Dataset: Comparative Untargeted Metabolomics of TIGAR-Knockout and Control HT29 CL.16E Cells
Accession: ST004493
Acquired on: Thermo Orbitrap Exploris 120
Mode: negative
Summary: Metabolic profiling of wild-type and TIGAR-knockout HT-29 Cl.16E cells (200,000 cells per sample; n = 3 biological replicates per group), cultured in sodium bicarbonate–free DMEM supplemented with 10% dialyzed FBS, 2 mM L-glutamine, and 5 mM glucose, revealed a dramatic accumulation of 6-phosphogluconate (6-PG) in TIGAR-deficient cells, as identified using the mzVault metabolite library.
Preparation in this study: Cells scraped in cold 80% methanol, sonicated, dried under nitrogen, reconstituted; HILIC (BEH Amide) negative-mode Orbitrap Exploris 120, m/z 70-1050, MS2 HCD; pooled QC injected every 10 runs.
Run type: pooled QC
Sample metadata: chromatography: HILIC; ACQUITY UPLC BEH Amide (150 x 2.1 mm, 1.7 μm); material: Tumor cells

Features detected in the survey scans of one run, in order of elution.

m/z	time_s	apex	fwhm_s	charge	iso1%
1012.686	162	2.0e5	24	-	-
624.661	162	1.8e5	2	-	-
759.500	162	1.4e5	4	-	-
479.147	162	1.3e5	15	-	-
742.539	163	4.9e5	6	1	49
945.754	163	3.8e5	33	-	-
495.272	163	3.3e5	18	-	-
672.497	163	2.6e5	4	-	-
550.662	163	2.5e5	21	-	-
869.346	163	1.6e5	15	-	-
927.338	163	1.6e5	50	-	-
944.340	163	1.4e5	15	-	-
747.004	163	1.4e5	15	-	-
754.538	163	1.2e5	6	-	-
893.005	163	2.8e5	34	-	-
890.755	163	1.9e5	33	-	-
734.477	163	1.7e5	5	-	-
725.388	163	1.5e5	27	-	-
661.994	163	1.2e5	2	-	-
944.258	163	3.6e5	11	-	-
932.004	163	2.9e5	15	-	-
934.255	163	1.9e5	48	-	-
799.342	163	1.6e5	9	-	-
862.509	163	1.3e5	4	-	-
925.344	163	1.2e5	2	-	-
945.509	164	7.1e5	51	-	-
892.253	164	2.0e5	14	-	-
916.760	164	1.7e5	13	-	-
1036.344	164	1.6e5	23	-	-
878.505	164	1.5e5	5	-	-
948.502	164	1.3e5	5	-	-
911.339	164	1.3e5	17	-	-
748.336	164	2.5e5	35	-	-
769.999	164	1.4e5	11	-	-
621.999	164	1.4e5	17	-	-
1018.339	164	1.3e5	4	-	-
568.995	164	1.3e5	2	-	-
839.746	164	3.6e5	26	-	-
864.506	164	2.5e5	15	-	-
930.337	164	1.7e5	22	-	-
444.655	164	1.6e5	19	-	-
639.666	164	1.5e5	15	-	-
929.333	164	1.5e5	14	-	-
1017.673	164	1.5e5	24	-	-
479.325	164	1.3e5	5	-	-
449.231	164	1.3e5	14	-	-
585.998	164	1.2e5	4	-	-
891.508	165	4.1e5	29	-	-
878.756	165	2.7e5	30	-	-
947.750	165	2.6e5	21	-	-
818.341	165	2.2e5	53	-	-
902.262	165	1.9e5	4	-	-
772.749	165	1.4e5	12	-	-
977.682	165	1.4e5	9	-	-
1031.019	165	1.4e5	15	-	-
607.659	165	1.4e5	16	-	-
964.342	165	1.3e5	2	-	-
426.322	165	1.6e5	5	-	-
906.682	165	1.5e5	4	-	-
1015.013	165	1.4e5	2	-	-
402.089	165	1.2e5	22	-	-
944.678	166	4.7e5	41	-	-
716.522	166	2.8e5	6	1	44
928.004	166	1.9e5	34	-	-
907.344	166	1.8e5	25	-	-
462.323	166	1.3e5	4	-	-
1047.357	166	1.2e5	7	-	-
643.661	166	1.1e5	9	-	-
981.344	166	6.8e5	56	-	-
892.007	166	3.7e5	22	-	-
660.662	166	2.2e5	10	-	-
917.757	166	1.9e5	52	-	-
554.656	166	1.6e5	29	-	-
589.992	166	1.4e5	8	-	-
890.257	166	1.4e5	6	-	-
750.333	166	1.3e5	9	-	-
787.666	166	1.2e5	3	-	-
918.009	166	4.3e5	37	-	-
838.253	166	4.1e5	31	-	-
552.659	166	3.5e5	40	-	-
836.339	166	2.8e5	22	-	-
928.764	166	2.5e5	6	2	128
1048.022	166	2.3e5	42	-	-
906.006	166	2.2e5	24	-	-
771.751	166	1.6e5	20	-	-
769.754	166	1.5e5	11	-	-
570.993	166	1.4e5	7	-	-
880.253	166	1.3e5	7	-	-
463.655	166	1.2e5	2	-	-
498.292	166	1.1e5	6	-	-
945.343	167	4.4e5	50	-	-
873.669	167	3.4e5	41	-	-
783.503	167	2.5e5	11	-	-
877.334	167	2.3e5	35	-	-
891.255	167	1.7e5	11	-	-
853.253	167	1.4e5	11	-	-
499.285	167	1.3e5	13	-	-
1034.011	167	1.3e5	6	-	-
532.262	167	1.3e5	10	-	-
927.010	167	4.6e5	26	-	-
1049.352	167	4.0e5	51	-	-
1015.348	167	4.0e5	27	-	-
1016.014	167	3.8e5	49	-	-
479.278	167	3.8e5	12	-	-
906.755	167	2.6e5	6	-	-
730.501	167	2.4e5	17	-	-
933.502	167	2.0e5	49	1	58
894.004	167	1.8e5	6	-	-
443.989	167	1.4e5	3	-	-
901.763	167	1.3e5	7	-	-
691.338	167	1.2e5	12	-	-
469.364	167	1.2e5	4	-	-
918.509	167	4.0e5	39	-	-
729.337	167	3.9e5	9	-	-
688.492	167	2.8e5	5	-	-
587.329	167	2.5e5	33	-	-
728.670	167	2.4e5	26	-	-
1035.013	167	2.4e5	15	-	-
771.252	167	2.2e5	23	-	-
785.330	167	1.7e5	11	-	-
833.346	167	1.6e5	10	-	-
877.658	167	1.6e5	7	-	-
785.502	167	1.5e5	17	-	-
903.509	167	1.3e5	7	2	105
687.336	167	1.3e5	15	-	-
746.338	167	1.2e5	4	-	-
943.512	168	7.5e5	47	-	-
497.288	168	4.0e5	12	-	-
677.665	168	3.0e5	32	-	-
491.964	168	3.0e5	3	-	-
903.261	168	3.0e5	23	-	-
489.967	168	2.8e5	3	-	-
840.248	168	2.7e5	9	-	-
963.011	168	2.3e5	43	-	-
960.348	168	2.0e5	23	-	-
729.502	168	1.9e5	23	-	-
865.006	168	1.9e5	19	-	-
496.327	168	1.6e5	5	-	-
879.999	168	1.6e5	6	-	-
766.334	168	1.5e5	4	-	-
769.255	168	1.4e5	5	-	-
467.241	168	1.4e5	13	-	-
608.325	168	1.3e5	3	-	-
848.760	168	1.3e5	8	-	-
732.500	168	1.3e5	2	-	-
768.325	168	1.2e5	3	-	-
732.326	168	1.2e5	3	-	-
878.323	168	1.1e5	6	-	-
730.002	168	5.7e5	45	-	-
731.334	168	3.8e5	53	-	-
904.259	168	3.5e5	17	-	-
851.255	168	3.0e5	5	-	-
588.660	168	2.4e5	8	-	-
852.753	168	2.1e5	9	-	-
905.005	168	1.8e5	32	-	-
923.682	168	1.7e5	15	-	-
763.341	168	1.5e5	9	-	-
959.682	168	1.4e5	3	-	-
446.653	168	1.3e5	7	-	-
747.955	168	1.1e5	1	-	-
785.668	168	4.0e5	51	-	-
784.003	168	3.7e5	33	2	59
946.254	168	3.4e5	50	-	-
840.500	168	3.2e5	8	-	-
918.754	168	2.2e5	39	-	-
675.002	168	1.6e5	18	-	-
976.019	168	1.6e5	11	-	-
928.266	168	1.2e5	3	-	-
841.741	168	1.1e5	8	-	-
697.330	169	5.2e5	52	-	-
875.663	169	3.2e5	23	-	-
870.012	169	3.0e5	41	1	34
686.477	169	2.5e5	6	1	45
770.753	169	1.9e5	9	-	-
978.347	169	1.8e5	20	-	-
948.746	169	1.5e5	15	-	-
784.665	169	1.4e5	10	-	-
1014.017	169	2.8e5	40	-	-
1033.682	169	2.7e5	36	1	42
933.999	169	1.8e5	38	1	54
460.992	169	1.2e5	18	-	-
962.345	169	2.4e5	25	-	-
836.257	169	2.3e5	52	-	-
623.996	169	2.2e5	51	-	-
891.754	169	1.9e5	48	-	-
799.341	169	1.6e5	3	-	-
1019.342	169	1.6e5	9	-	-
534.325	169	1.2e5	6	-	-
930.761	170	5.1e5	46	-	-
695.663	170	2.6e5	14	-	-
875.760	170	1.9e5	10	-	-
769.332	170	1.4e5	3	-	-
842.663	170	1.4e5	3	-	-
657.334	170	1.3e5	8	-	-
921.003	170	1.1e5	8	-	-
518.655	170	1.5e5	13	-	-
851.004	170	1.2e5	9	-	-
498.324	170	4.8e5	49	-	-
948.500	170	1.8e5	5	-	-
782.505	170	1.7e5	13	-	-
